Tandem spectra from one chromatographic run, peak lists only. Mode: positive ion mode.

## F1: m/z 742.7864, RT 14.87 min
m/z: 664.3582 663.3699 608.3660 607.3054
I: 407 999 73 124

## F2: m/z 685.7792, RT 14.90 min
m/z: 668.5815 668.2103 667.5822 667.4001 666.6354 651.3161 648.5672 646.3031 619.3345 616.3027 607.0223 603.2415 599.4221 597.3034 573.3963 549.2403 531.1155 517.0861 457.1157 430.0231 394.2725 390.9907 376.1782 327.0530 326.3032 298.9905 278.0844 275.0703
I: 286 636 205 284 999 130 267 212 169 149 287 460 294 144 130 339 195 125 422 130 226 220 205 245 309 119 134 154

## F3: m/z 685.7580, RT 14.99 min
m/z: 669.3052 667.5836 667.3647 666.6335 666.5052 655.4590 654.4280 649.5173 640.2095 624.5852 616.4340 616.2410 603.4281 599.2723 595.3342 573.5238 548.3031 538.2719 533.3030 513.3654 505.4902 501.0526 475.0217 442.9592 365.9946 347.8968 343.0545 292.0840
I: 196 417 748 209 999 199 207 324 617 299 259 247 291 420 349 495 500 305 339 195 350 186 331 601 413 305 234 645

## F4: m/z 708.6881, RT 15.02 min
m/z: 664.3233 663.3925 641.4981 609.2725 608.2648 607.2803 607.0428
I: 436 999 83 45 133 162 65

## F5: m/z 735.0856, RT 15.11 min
m/z: 733.5088 654.3575 497.1691 496.1598 480.1526 479.1906 478.1915 475.1874 474.2006 457.1940 456.1683 236.0138
I: 63 94 40 239 53 212 554 120 515 277 999 203

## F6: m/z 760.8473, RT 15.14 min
m/z: 672.4310 500.2499 499.2025 498.2132 497.1423 496.2247 483.1216 482.1732 481.1965 480.1856 479.0473 478.2008 235.9856
I: 69 276 104 524 44 69 66 316 302 999 44 213 134

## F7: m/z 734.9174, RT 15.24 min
m/z: 717.7014 716.5298 702.5876 655.2787 654.3137 651.8415 603.4283 594.0861 573.3195 572.3815 555.3336 554.4178 536.3944 508.4457 498.3110 496.1416 479.0624 478.1739 475.4013 474.1819 458.2061 457.1914 456.2206 376.1515 275.0694 274.0952 257.0505 236.0005
I: 68 70 48 138 111 54 88 56 241 683 232 526 102 45 85 116 141 450 95 414 66 452 999 90 90 55 78 212

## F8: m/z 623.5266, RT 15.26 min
m/z: 621.4279 605.3344 589.3033 562.7723 553.1169 549.5237 549.2700 547.4512 511.2716 476.3294 465.9941 440.1163 427.8964 418.7719 409.0496 400.1762 394.8992 386.1160 367.1783 357.0199 313.0042 311.1612 294.8937 286.8340 283.0844 262.9904 221.1780 207.0511
I: 330 410 325 999 368 487 128 710 483 78 116 294 462 383 66 162 246 219 200 95 351 788 43 506 253 357 935 136

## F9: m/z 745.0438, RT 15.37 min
m/z: 743.5156 743.3393 698.8041 698.2103 678.6159 673.3660 666.1960 665.6664 665.3342 664.3683 664.0366 663.2549 657.4589 657.2708 608.4613 608.2003 607.3535 595.2731 587.2724 462.9609 373.0843 347.0223
I: 130 70 61 159 45 40 46 55 198 999 42 112 78 89 49 146 53 61 59 63 71 44

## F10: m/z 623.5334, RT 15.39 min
m/z: 621.5120 621.2740 605.1151 589.3962 579.1777 577.3029 573.4286 542.1775 526.1790 519.2732 511.3961 506.0225 444.0842 437.1171 428.3968 395.1468 384.1466 380.1465 368.2754 368.0841 338.9593 338.2724 312.2408 298.1469 287.0123 284.0527 277.0219 210.9592
I: 899 235 290 321 644 278 187 198 321 749 160 556 297 999 219 226 349 218 411 284 738 185 418 166 420 529 457 375

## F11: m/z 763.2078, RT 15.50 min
m/z: 761.3678 746.5058 744.7708 743.4286 725.4281 683.3988 682.4159 682.3069 681.7919 681.3992 680.3029 663.2938 648.3869 607.3632 589.4283 562.1514 548.2251 547.1992 546.3601 545.9700 530.2871 529.2312 528.9932 506.2480 503.3039 482.2279 414.0208 410.7717
I: 140 123 113 211 186 500 143 615 127 198 135 144 121 111 158 251 629 229 174 199 999 181 164 246 192 114 210 148

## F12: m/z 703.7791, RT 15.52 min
m/z: 687.5579 685.3479 675.5238 673.3653 603.3027 570.1780 569.3370 559.5470 551.2217 547.1254 500.9904 498.1471 497.1475 489.2088 463.1734 450.9986 445.1781 421.2408 418.8972 395.0842 389.0146 383.1468 367.0839 362.0531 352.9594 340.2093 311.0844 288.9593
I: 471 709 378 283 263 343 847 322 353 816 380 393 310 265 564 361 606 295 573 359 397 325 265 999 498 287 302 333

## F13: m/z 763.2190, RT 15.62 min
m/z: 744.1467 741.9279 720.4908 704.3660 683.3067 682.2908 678.2727 675.5222 664.3284 654.6158 646.3976 634.2401 623.3344 621.4283 578.3970 562.2733 561.7220 559.2721 548.0541 530.3542 510.0218 499.2642 497.1780 490.2095 489.0226 481.9591 480.1106 377.1469
I: 251 242 232 169 324 999 142 184 167 208 200 187 372 276 145 200 206 147 228 339 209 194 245 268 141 181 240 140

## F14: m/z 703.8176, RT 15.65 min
m/z: 687.0902 684.0674 645.2758 636.4279 635.4360 630.3345 625.1835 622.2322 621.2525 604.4991 575.2671 574.6490 569.4592 543.3035 523.1530 522.2150 461.1469 454.3030 453.2404 452.0842 451.1541 449.1762 448.0530 443.0848 425.1172 407.0573 389.0218 382.4640
I: 177 243 196 930 749 233 167 171 414 156 146 186 232 205 230 133 390 166 142 330 571 204 208 182 999 382 200 265

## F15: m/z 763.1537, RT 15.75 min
m/z: 683.3222 682.3372 681.3992 561.2388
I: 105 432 999 48

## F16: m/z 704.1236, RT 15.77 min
m/z: 636.3225 635.3592 622.3693 621.3549 571.2415 570.4030 570.1951 569.2638 525.2095 425.0072 419.9704 418.9682 390.9759 284.9211 262.9070
I: 92 241 47 158 84 53 181 999 101 49 158 741 45 80 160

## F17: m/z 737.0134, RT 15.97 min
m/z: 498.2036 481.1893 480.1812 475.2103 474.2226 458.2034 457.1679 456.1799 236.0283
I: 176 150 433 156 584 56 305 999 134

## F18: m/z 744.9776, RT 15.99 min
m/z: 727.4282 706.7098 666.3240 665.3636 664.3507 663.4160 661.3198 660.3373 643.3652 608.3868 504.2410 463.1343 447.1783 420.2417 320.9907
I: 52 54 74 191 999 210 133 69 55 111 54 128 55 68 42

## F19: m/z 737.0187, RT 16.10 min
m/z: 574.3773 557.3749 556.3712 539.4050 538.4111 499.1745 498.1958 481.1909 480.1894 475.2260 474.2191 457.2114 456.2108 280.1667 236.0001
I: 78 54 122 91 229 62 168 139 528 156 499 281 999 42 227

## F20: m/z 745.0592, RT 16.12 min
m/z: 728.3027 727.6376 727.4662 709.2404 688.4315 684.1203 666.3652 665.4159 664.4099 663.8348 663.4244 663.0219 649.2719 647.6787 639.3352 613.2256 612.9937 608.3521 607.3638 607.1859 551.1160 504.1155 464.2104 463.1788 450.8665 309.0842 284.2418 226.9904
I: 67 78 109 202 82 208 161 281 999 95 313 63 90 99 88 53 210 85 71 225 124 129 247 125 59 203 83 124

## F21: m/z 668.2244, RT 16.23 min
m/z: 588.3181 587.3216 586.3286
I: 132 844 999

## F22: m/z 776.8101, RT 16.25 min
m/z: 775.2620 759.4869 758.5714 757.4283 740.5216 719.4163 695.3350 659.5147 615.4658 614.7135 614.3412 597.5458 596.4312 596.2411 595.2410 524.2715 524.0288 508.1692 506.0288 500.3341 497.1045 496.1649 464.1474 463.1918 445.0532 347.1502 346.1342 309.0856
I: 90 330 741 168 75 98 181 450 222 143 410 114 207 151 133 131 84 76 162 87 238 999 83 138 119 94 272 109

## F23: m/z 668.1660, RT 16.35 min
m/z: 666.4771 648.3704 623.4324 623.2233 621.3026 588.3208 587.3402 586.7084 586.3674 565.4603 462.9908 426.1019 419.0109 413.1470 412.0217 370.0219 347.0532 311.1778 303.0538 242.8965
I: 47 45 46 49 44 387 999 54 112 48 44 73 97 89 44 81 66 43 81 70

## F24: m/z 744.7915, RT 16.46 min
m/z: 743.1477 727.5526 712.6153 705.5530 666.3343 665.3909 664.4498 664.2584 663.6769 663.3326 647.2733 609.6467 608.3488 608.2146 607.1547 598.3037 587.2098 585.3029 488.1466 464.4004 464.0219 462.9590 433.1782
I: 106 45 48 59 91 831 654 999 81 148 107 113 56 97 78 42 68 41 68 92 121 41 63

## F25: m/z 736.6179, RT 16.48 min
m/z: 720.5389 719.3236 691.2736 655.3469 654.3215 617.2654 616.3713 615.3495 556.2705 498.2440 481.1919 480.2028 475.1930 474.2260 457.1815 456.1747 396.1158 267.2718 235.9010
I: 77 56 79 41 113 59 249 320 72 74 207 748 201 637 277 999 64 58 203

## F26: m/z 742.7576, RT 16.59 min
m/z: 703.3970 665.4656 664.3417 663.3729 608.2328 607.3265 601.2933 553.2427
I: 44 81 456 999 96 205 46 48

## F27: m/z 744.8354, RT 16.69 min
m/z: 697.2101 690.5221 687.2723 685.3118 681.5702 671.5692 666.3342 665.3716 664.8727 664.3097 663.5662 658.3652 652.4594 637.4352 617.2720 614.8029 609.2095 606.6637 552.3107 477.0243 465.3344 463.0797 318.0844 309.0648 284.2097
I: 43 61 64 74 49 83 92 51 65 999 99 46 113 238 47 54 69 63 94 49 82 87 106 107 45

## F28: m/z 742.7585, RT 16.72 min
m/z: 675.4294 665.3776 664.3796 663.3800 637.4005 609.2823 608.2844 607.2729 566.2410 463.0620 316.9595
I: 42 155 507 999 102 61 164 147 75 69 43

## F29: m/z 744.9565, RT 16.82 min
m/z: 728.5636 727.4980 726.5225 725.4286 720.8347 697.1174 666.1488 665.2789 664.4261 663.2554 661.3814 657.4008 645.3656 637.4130 635.3222 616.3653 607.4934 603.4286 599.4593 571.3640 489.0480 464.1690 462.9928 461.2059 448.6779 433.0844 413.1151 293.0214
I: 59 208 68 66 96 146 136 111 999 132 223 130 78 148 65 59 61 82 68 118 216 76 131 82 74 123 61 62

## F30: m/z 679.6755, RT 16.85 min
m/z: 662.2416 660.8025 638.3346 618.4903 616.1467 612.3802 604.3655 600.2724 596.1160 567.2334 547.3076 537.3033 511.3654 506.0838 498.2407 497.3679 493.2718 471.1781 439.1467 426.1474 425.0755 416.1794 414.2433 396.0216 382.9592 332.1152 296.0844 206.1151
I: 142 169 233 168 277 149 137 170 130 387 172 143 151 142 117 132 228 112 169 140 999 241 210 175 267 114 134 137

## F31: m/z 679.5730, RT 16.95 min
m/z: 663.6595 663.3677 662.5585 661.4276 638.1476 634.2610 633.1752 632.5250 617.5217 616.4603 598.3028 560.5215 529.3036 478.0520 452.2303 439.3037 425.1428 386.0823 367.2090 293.9650
I: 376 840 508 419 288 44 105 383 349 477 316 175 999 179 45 494 753 205 328 311

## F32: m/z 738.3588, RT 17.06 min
m/z: 722.1187 719.3969 718.7312 703.4782 692.4026 657.1158 655.4022 655.1177 654.0671 596.3340 577.4541 576.4463 576.1858 560.4319 559.4091 558.3960 526.1156 480.2379 475.2323 474.2045 457.1999 456.2255 396.2086 300.1655 277.1446 276.1350 267.8343 259.1016
I: 50 58 100 50 59 67 73 83 68 71 73 301 189 230 312 999 59 96 132 276 95 240 55 134 185 572 63 349

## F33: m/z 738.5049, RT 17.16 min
m/z: 706.6161 702.5013 656.8968 577.3141 576.3461 560.3467 559.4490 558.4075 539.1862 538.3842 481.2649 480.1706 475.2897 456.9849 456.2282 396.1205 300.1958 299.9991 277.1645 276.1544 260.1792 259.0456
I: 47 54 44 70 387 148 258 999 44 65 98 114 43 41 152 63 85 51 126 262 68 238

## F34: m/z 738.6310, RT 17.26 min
m/z: 702.3649 669.5240 577.3170 576.4459 575.4359 561.3607 560.5079 560.3282 559.3463 558.3750 539.1783 498.2747 480.0490 457.1481 396.1694 367.1160 305.2094 300.0820 294.2752 277.2385 277.0656 276.1228 259.1137
I: 52 54 83 404 43 89 58 103 104 999 60 42 53 59 169 42 55 57 44 84 167 381 100

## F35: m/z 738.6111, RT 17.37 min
m/z: 721.4594 720.4597 685.3765 660.0540 577.2746 576.3878 561.5422 560.4611 559.2908 558.3948 556.4932 548.3015 547.4596 546.4336 545.3506 480.0843 474.3345 457.0911 456.1050 300.1020 294.1130 277.0754 276.0931 259.0531 226.9595
I: 93 247 49 47 169 100 115 278 158 999 123 90 90 73 91 63 49 74 49 52 72 99 701 181 54

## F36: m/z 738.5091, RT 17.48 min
m/z: 721.4907 696.1793 658.3659 657.4907 596.3867 576.4576 575.9926 560.5564 560.3274 559.4323 558.5195 558.4060 526.2121 498.3030 480.1782 476.2721 474.1923 457.1782 456.0531 422.1776 413.4278 341.0532 338.0532 300.1675 297.1470 276.0840 259.0236 217.9587
I: 186 89 208 81 101 579 64 166 326 278 145 999 69 187 114 188 282 75 72 101 94 130 125 129 375 608 181 90

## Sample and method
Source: Fungi
Mass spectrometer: amaZon X
Preparation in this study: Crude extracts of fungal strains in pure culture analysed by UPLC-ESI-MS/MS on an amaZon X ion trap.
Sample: setting: root endosphere isolate; method: UPLC-ESI-MS/MS, amaZon X; material: crude extract of pure fungal culture
Data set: Metabolomics-based chemotaxonomy of root endophytic fungi - UPLC-ESI-MS/MS dataset
MassIVE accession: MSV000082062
